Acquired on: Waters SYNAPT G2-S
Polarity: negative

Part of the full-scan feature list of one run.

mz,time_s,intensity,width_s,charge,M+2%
275.850,82,3.7e2,48,-,-
346.050,87,1.0e3,12,-,-
382.024,87,8.3e2,15,-,-
289.053,87,6.9e2,20,-,-
323.033,87,6.7e2,20,-,-
215.052,87,4.4e2,16,-,-
282.057,87,3.6e2,20,-,-
242.942,87,2.2e2,28,-,-
171.026,91,5.6e2,33,-,-
126.055,91,3.8e2,25,-,-
232.996,94,5.0e2,20,-,-
146.961,94,4.1e2,33,-,-
289.084,94,3.8e2,31,-,-
254.923,94,2.8e2,23,-,-
146.938,94,2.2e2,25,-,-
439.010,99,8.8e2,15,-,-
145.930,99,8.0e2,44,-,-
262.072,99,7.9e2,25,-,-
112.985,99,6.8e2,20,-,-
210.037,99,6.8e2,20,-,-
267.095,99,6.7e2,20,-,-
203.996,99,6.7e2,25,-,-
321.066,99,4.6e2,15,-,-
101.941,99,4.2e2,20,-,-
235.923,99,3.9e2,48,-,-
164.926,99,2.6e2,20,-,-
290.085,102,9.2e2,20,-,-
130.966,102,6.1e2,44,-,-
173.044,102,5.1e2,31,-,-
184.060,102,4.6e2,28,-,-
183.040,102,3.4e2,36,-,-
102.948,102,2.2e2,28,-,-
111.045,107,7.7e2,21,-,-
378.098,107,5.3e2,20,-,-
299.073,107,4.2e2,16,-,-
350.043,110,1.0e3,28,-,-
377.102,110,9.6e2,20,-,-
198.075,110,6.7e2,28,-,-
234.990,115,9.9e2,48,-,-
447.106,115,9.6e2,24,-,-
246.096,115,9.2e2,20,-,-
227.054,119,7.7e2,37,-,-
163.025,119,7.4e2,12,-,-
183.065,119,7.3e2,29,-,-
169.050,119,6.8e2,45,-,-
403.115,119,5.2e2,28,-,-
352.060,122,4.2e2,29,-,-
443.113,131,8.1e2,20,-,-
279.084,139,5.5e2,32,-,-
391.153,144,9.3e2,29,-,-
305.101,144,7.9e2,37,-,-
299.018,147,1.0e3,33,-,-
333.133,147,8.6e2,20,-,-
429.167,147,5.9e2,77,-,-
409.107,147,5.7e2,64,-,-
303.049,151,1.0e3,37,-,-
320.111,151,6.6e2,24,-,-
332.111,151,6.3e2,25,-,-
375.159,151,4.5e2,25,-,-
307.116,156,6.7e2,15,-,-
467.145,156,6.2e2,17,-,-
221.043,156,6.1e2,37,-,-
411.119,164,7.1e2,17,-,-
362.158,164,6.6e2,45,-,-
487.169,164,4.0e2,24,-,-
443.146,168,9.8e2,45,-,-
254.992,168,9.0e2,32,-,-
223.095,168,3.9e2,61,-,-
157.013,179,7.6e2,49,-,-
114.028,179,7.0e2,33,-,-
256.117,179,3.9e2,48,-,-
285.018,184,4.8e2,16,-,-
459.179,184,4.2e2,33,-,-
423.121,184,4.0e2,28,-,-
299.019,188,7.0e2,23,-,-
465.130,188,3.7e2,48,-,-
334.133,188,2.6e2,36,-,-
303.050,192,9.6e2,16,-,-
497.190,192,7.9e2,16,-,-
149.060,192,7.8e2,28,-,-
481.120,192,7.5e2,37,-,-
301.162,192,6.7e2,28,-,-
332.114,192,4.4e2,60,-,-
315.177,192,3.7e2,49,-,-
263.087,192,3.4e2,23,-,-
259.117,192,3.2e2,21,-,-
215.128,192,3.0e2,32,-,-
399.140,196,8.3e2,20,-,-
344.138,196,6.7e2,25,-,-
563.162,196,3.8e2,56,-,-
285.038,196,3.2e2,45,-,-
251.089,201,6.2e2,28,-,-
407.131,201,5.1e2,45,-,-
313.162,201,4.9e2,48,-,-
398.108,201,4.5e2,25,-,-
461.195,201,2.6e2,73,-,-
346.128,201,2.4e2,20,-,-
255.121,204,8.9e2,32,-,-
333.188,204,6.7e2,45,-,-
209.044,204,3.9e2,28,-,-
247.026,204,2.9e2,41,-,-
489.225,208,5.3e2,25,-,-
497.108,208,3.8e2,36,-,-
194.905,208,2.7e2,40,-,-
349.088,212,8.1e2,12,-,-
159.102,212,6.1e2,43,-,-
131.036,212,5.8e2,48,-,-
195.065,212,4.8e2,25,-,-
233.080,212,4.5e2,51,-,-
395.093,212,4.1e2,23,-,-
163.075,212,3.6e2,45,-,-
331.117,216,9.3e2,25,-,-
451.114,216,9.1e2,32,-,-
102.957,216,2.3e2,36,-,-
281.137,221,9.3e2,28,-,-
411.196,221,9.0e2,21,-,-
523.194,221,5.9e2,25,-,-
275.049,224,6.8e2,43,-,-
271.152,229,1.0e3,28,-,-
248.988,229,9.8e2,25,-,-
253.104,229,4.6e2,28,-,-
335.130,229,4.3e2,20,-,-
367.097,232,9.3e2,16,-,-
355.098,232,8.0e2,23,-,-
467.148,232,7.5e2,20,-,-
411.121,232,7.2e2,28,-,-
149.060,232,7.0e2,12,-,-
239.127,236,9.7e2,15,-,-
497.097,236,9.7e2,25,-,-
289.163,236,9.6e2,25,-,-
335.060,236,7.2e2,40,-,-
247.096,236,5.0e2,23,-,-
617.092,236,4.7e2,36,-,-
254.916,236,4.7e2,40,-,-
303.084,236,4.2e2,44,-,-
392.178,236,3.2e2,20,-,-
543.095,236,3.0e2,40,-,-
103.003,236,2.4e2,23,-,-
317.194,236,1.5e2,48,-,-
521.180,240,8.6e2,13,-,-
499.209,240,7.9e2,25,-,-
377.140,240,7.5e2,28,-,-
316.120,240,7.4e2,36,-,-
378.913,240,3.4e2,36,-,-
299.019,240,3.1e2,32,-,-
457.196,244,5.6e2,20,-,-
305.095,244,2.6e2,36,-,-
295.113,244,2.5e2,60,-,-
317.877,244,1.9e2,32,-,-
334.127,249,5.7e2,44,-,-
304.910,249,3.2e2,88,-,-
400.124,249,2.2e2,44,-,-
149.907,249,1.8e2,36,-,-
146.938,252,3.9e2,145,-,-
257.099,257,9.6e2,25,-,-
445.180,257,9.5e2,12,-,-
539.238,257,7.4e2,23,-,-
451.112,257,4.7e2,28,-,-
245.045,260,3.1e2,28,-,-
243.877,260,2.6e2,120,-,-
116.927,260,2.2e2,36,-,-
519.138,264,7.9e2,48,-,-
254.923,264,2.8e2,40,-,-
187.940,264,1.8e2,20,-,-
210.948,264,1.6e2,28,-,-
186.928,268,5.2e2,48,-,-
153.091,268,5.0e2,20,-,-
164.926,268,3.1e2,15,-,-
498.231,272,8.6e2,16,-,-
453.167,272,7.8e2,25,-,-
475.211,272,4.4e2,25,-,-
349.180,272,3.6e2,25,-,-
441.131,272,2.6e2,56,-,-
138.019,277,2.0e2,36,-,-
277.163,280,4.2e2,28,-,-
407.131,280,2.5e2,23,-,-
443.124,285,9.7e2,28,-,-
285.167,285,8.7e2,33,-,-
185.117,285,7.2e2,15,-,-
423.160,285,5.2e2,32,-,-
495.047,285,2.6e2,25,-,-
395.092,288,4.2e2,23,-,-
151.923,292,5.2e2,121,-,-
282.990,292,2.1e2,25,-,-
229.142,296,5.4e2,44,-,-
134.865,296,3.5e2,152,-,-
149.060,300,8.9e2,12,-,-
475.193,300,8.4e2,16,-,-
497.092,300,8.3e2,21,-,-
183.101,300,7.9e2,21,-,-
633.067,300,7.7e2,20,-,-
465.106,300,7.6e2,36,-,-
367.133,300,7.1e2,25,-,-
565.077,300,6.2e2,40,-,-
137.096,300,4.5e2,25,-,-
539.075,300,3.2e2,25,-,-
191.018,300,2.6e2,20,-,-
384.929,305,4.3e2,52,-,-
225.112,305,4.3e2,36,-,-
685.076,305,3.6e2,23,-,-
